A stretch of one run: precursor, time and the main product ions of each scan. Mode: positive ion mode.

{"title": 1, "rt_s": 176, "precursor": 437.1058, "peaks": [[108.044,12],[124.087,26],[156.012,41],[180.043,6],[186.033,31],[198.054,6],[204.045,40],[205.047,4],[206.037,3],[213.113,6],[214.122,6],[215.127,5],[250.010,4],[279.091,81],[280.092,13],[281.089,6],[298.063,13],[307.073,6],[317.039,26],[318.041,11],[335.049,64],[336.047,7],[337.050,7],[339.036,3],[353.060,43],[354.063,5],[371.070,100],[372.072,16],[373.070,10],[392.147,3]]}

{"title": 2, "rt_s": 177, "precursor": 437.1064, "peaks": [[108.044,18],[124.087,39],[156.011,34],[157.013,7],[180.044,9],[186.033,31],[198.053,5],[204.043,54],[205.044,7],[213.113,11],[215.126,4],[222.017,3],[231.996,6],[279.091,92],[280.094,18],[281.087,4],[285.069,3],[298.061,17],[303.076,4],[307.070,8],[317.039,35],[318.043,5],[335.049,80],[336.051,12],[353.058,62],[354.064,7],[355.062,5],[371.070,100],[372.068,13],[373.068,5],[383.080,4]]}

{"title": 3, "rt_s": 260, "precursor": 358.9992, "peaks": [[90.032,5],[107.059,4],[122.071,10],[123.078,15],[124.086,87],[145.962,9],[147.956,7],[156.929,4],[169.961,17],[170.964,7],[171.958,14],[172.966,9],[185.953,33],[186.033,63],[187.034,5],[187.952,54],[188.955,6],[189.968,7],[204.043,100],[205.047,10],[206.039,7],[211.098,5],[212.107,30],[213.111,10],[233.920,20],[235.918,32],[356.998,19],[359.001,25]]}

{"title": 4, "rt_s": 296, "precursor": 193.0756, "peaks": [[95.060,100],[96.068,86],[107.047,21],[123.077,64],[135.045,26],[157.074,21],[183.068,22]]}

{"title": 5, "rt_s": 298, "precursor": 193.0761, "peaks": [[95.060,100],[96.067,81],[122.072,23],[123.078,58],[135.046,53]]}

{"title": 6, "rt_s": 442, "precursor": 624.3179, "peaks": [[393.969,2],[475.993,2],[477.990,4],[540.005,11],[558.017,3],[622.029,100]]}

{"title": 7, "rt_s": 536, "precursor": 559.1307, "peaks": [[223.064,14],[224.067,7],[225.061,12],[226.061,5],[287.007,9],[299.063,15],[300.062,6],[301.062,8],[357.069,14],[559.130,100]]}

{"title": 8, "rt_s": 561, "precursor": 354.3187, "peaks": [[86.097,6],[113.076,4],[124.999,18],[184.073,100],[185.075,7],[236.236,7],[256.266,5],[264.268,71],[265.272,23]]}

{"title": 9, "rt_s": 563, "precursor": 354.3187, "peaks": [[86.097,13],[95.087,5],[101.040,5],[125.000,11],[166.059,4],[184.072,100],[185.073,7],[236.238,3],[256.263,8],[264.268,80],[265.272,14],[266.275,3]]}

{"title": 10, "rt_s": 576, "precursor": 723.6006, "peaks": [[86.096,1],[95.086,1],[107.087,1],[109.102,1],[117.070,1],[121.100,1],[129.054,1],[133.101,1],[135.116,1],[146.981,1],[147.116,1],[157.102,1],[184.073,26],[185.076,1],[203.178,2],[266.283,2],[267.285,1],[269.226,1],[279.267,3],[330.283,1],[335.259,2],[336.262,1],[337.270,1],[361.273,19],[362.277,5],[363.280,1],[364.262,4],[365.268,1],[438.297,1],[542.493,6],[543.494,2],[583.508,3],[584.506,1],[666.482,6],[667.483,2],[723.602,100]]}

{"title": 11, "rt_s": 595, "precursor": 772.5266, "peaks": [[86.096,3],[120.966,7],[123.118,2],[146.980,3],[164.009,12],[184.073,100],[185.075,11],[186.075,3],[279.271,2],[305.279,2],[386.246,2],[387.288,13],[388.292,2],[390.275,2],[463.226,3],[489.243,3],[573.487,3],[595.471,4],[599.501,2],[609.532,4],[610.524,3],[631.509,6],[719.460,3],[729.484,22],[730.490,13],[731.478,2],[769.550,6],[770.554,3],[772.527,25]]}

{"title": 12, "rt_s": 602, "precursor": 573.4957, "peaks": [[184.074,7],[571.456,5],[573.496,100]]}

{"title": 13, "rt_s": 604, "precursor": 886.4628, "peaks": [[104.107,9],[146.982,5],[184.076,7],[283.996,4],[289.981,4],[303.988,4],[305.981,100],[306.982,14],[307.981,6],[443.258,4],[586.258,16],[587.263,7],[625.523,10],[626.523,7],[627.542,3],[648.241,5],[725.455,4],[741.442,5],[784.532,6],[884.475,5],[884.602,27],[886.463,58]]}

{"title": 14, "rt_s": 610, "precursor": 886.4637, "peaks": [[104.105,7],[184.074,4],[303.987,5],[305.980,100],[306.979,10],[339.284,8],[509.167,4],[586.258,12],[603.538,4],[625.517,22],[626.526,9],[726.449,5],[784.537,6],[884.473,6],[886.469,60]]}

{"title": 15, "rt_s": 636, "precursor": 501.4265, "peaks": [[501.427,100]]}

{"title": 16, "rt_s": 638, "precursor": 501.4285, "peaks": [[501.428,100]]}

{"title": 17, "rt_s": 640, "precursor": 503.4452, "peaks": [[277.219,8],[291.226,5],[501.377,7],[501.429,54],[503.445,100]]}

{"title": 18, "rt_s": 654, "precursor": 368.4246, "peaks": [[368.389,53],[368.425,100]]}

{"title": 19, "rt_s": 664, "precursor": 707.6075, "peaks": [[184.073,1],[546.489,1],[705.589,3],[707.607,100]]}

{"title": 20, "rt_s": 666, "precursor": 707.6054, "peaks": [[184.072,4],[705.592,12],[707.606,100]]}

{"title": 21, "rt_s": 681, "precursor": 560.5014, "peaks": [[559.515,11],[560.504,100]]}

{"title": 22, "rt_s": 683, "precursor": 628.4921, "peaks": [[560.502,100],[561.503,44],[562.516,6],[622.032,5]]}

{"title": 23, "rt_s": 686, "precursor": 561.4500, "peaks": [[250.251,11],[262.254,100],[263.259,12],[264.269,12],[280.266,20],[282.280,9],[310.310,6],[313.273,8],[546.520,6],[559.430,7],[559.519,78],[561.448,80]]}

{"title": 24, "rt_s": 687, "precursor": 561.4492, "peaks": [[250.251,11],[262.253,100],[263.256,13],[264.268,35],[265.271,9],[280.264,14],[282.277,15],[310.309,6],[559.425,5],[559.516,58],[561.447,85]]}

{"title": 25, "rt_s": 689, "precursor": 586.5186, "peaks": [[529.382,11],[586.520,100]]}

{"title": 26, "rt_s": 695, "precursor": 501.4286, "peaks": [[115.963,2],[501.429,100]]}

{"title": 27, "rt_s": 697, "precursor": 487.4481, "peaks": [[485.338,2],[487.448,100]]}

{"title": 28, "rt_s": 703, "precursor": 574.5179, "peaks": [[573.513,4],[574.516,100]]}

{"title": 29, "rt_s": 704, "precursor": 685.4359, "peaks": [[685.436,100]]}

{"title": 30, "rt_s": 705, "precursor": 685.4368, "peaks": [[685.293,1],[685.436,100]]}

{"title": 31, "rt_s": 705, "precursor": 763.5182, "peaks": [[86.098,4],[101.071,100],[102.075,4],[146.981,18],[184.073,61],[279.267,4],[341.304,5],[557.509,4],[579.472,5],[580.472,3],[627.538,8],[703.467,20],[704.471,9],[761.560,3]]}

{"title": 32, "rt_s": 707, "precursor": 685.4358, "peaks": [[685.436,100]]}

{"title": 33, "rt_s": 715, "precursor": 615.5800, "peaks": [[615.392,1],[615.581,100]]}

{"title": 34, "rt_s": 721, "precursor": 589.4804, "peaks": [[285.242,5],[310.313,24],[311.258,7],[311.314,6],[327.335,5],[587.403,8],[587.438,7],[587.550,41],[589.480,100]]}

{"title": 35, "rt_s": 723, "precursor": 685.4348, "peaks": [[615.495,31],[616.501,12],[617.502,4],[685.436,100]]}

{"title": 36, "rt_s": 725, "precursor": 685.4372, "peaks": [[615.498,39],[616.497,13],[617.509,2],[685.436,100]]}

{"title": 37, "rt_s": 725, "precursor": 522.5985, "peaks": [[270.278,13],[270.309,4],[283.262,15],[522.598,100]]}

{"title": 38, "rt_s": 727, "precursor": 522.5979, "peaks": [[270.279,14],[522.598,100]]}

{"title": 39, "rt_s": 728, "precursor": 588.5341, "peaks": [[587.548,28],[588.534,100]]}

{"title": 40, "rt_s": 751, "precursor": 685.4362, "peaks": [[618.510,4],[685.435,100]]}

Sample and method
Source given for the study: food metagenome
Mass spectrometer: maXis
Method: C18 reverse phase UHPLC, maXis Impact HD, ESI positive, LC-MS/MS
Extract: ethanol-water (19:1)
Material: bovine lard Marchigiana
Title: GFOP - Food - Italy - Italy plate1
